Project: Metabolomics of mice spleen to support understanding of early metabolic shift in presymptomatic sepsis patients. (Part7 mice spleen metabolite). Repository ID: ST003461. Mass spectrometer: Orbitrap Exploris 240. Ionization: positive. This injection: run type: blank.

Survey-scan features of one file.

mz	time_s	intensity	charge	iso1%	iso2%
608.385	861	6.7e4	-	-	-
448.350	862	8.6e4	-	-	-
207.159	862	7.6e4	-	-	-
439.379	862	7.5e4	-	-	-
489.314	862	7.3e4	-	-	-
394.352	862	7.3e4	-	-	-
631.392	862	7.1e4	-	-	-
213.160	862	6.7e4	-	-	-
154.123	862	6.3e4	-	-	-
609.881	862	6.3e4	-	-	-
614.484	862	5.9e4	-	-	-
174.962	862	5.8e4	-	-	-
184.144	862	5.7e4	-	-	-
407.185	863	8.4e4	-	-	-
369.384	863	8.3e4	-	-	-
143.070	863	7.4e4	-	-	-
215.070	863	6.6e4	-	-	-
348.311	863	6.5e4	-	-	-
230.890	863	6.4e4	-	-	-
213.185	863	6.1e4	-	-	-
417.337	863	5.0e4	-	-	-
760.463	863	9.4e4	-	-	-
579.361	863	9.3e4	-	-	-
371.226	863	8.0e4	-	-	-
543.842	863	6.7e4	-	-	-
237.221	863	6.1e4	-	-	-
684.296	863	5.7e4	-	-	-
131.070	864	7.7e4	-	-	-
535.335	864	7.7e4	-	-	-
89.964	864	5.6e4	-	-	-
153.127	864	5.4e4	-	-	-
477.301	865	8.8e4	-	-	-
220.935	865	6.9e4	-	-	-
470.812	865	6.6e4	-	-	-
135.102	865	6.2e4	-	-	-
229.143	865	8.8e4	-	-	-
70.073	865	7.2e4	-	-	-
533.340	865	6.6e4	-	-	-
192.008	865	6.4e4	-	-	-
200.165	865	5.5e4	-	-	-
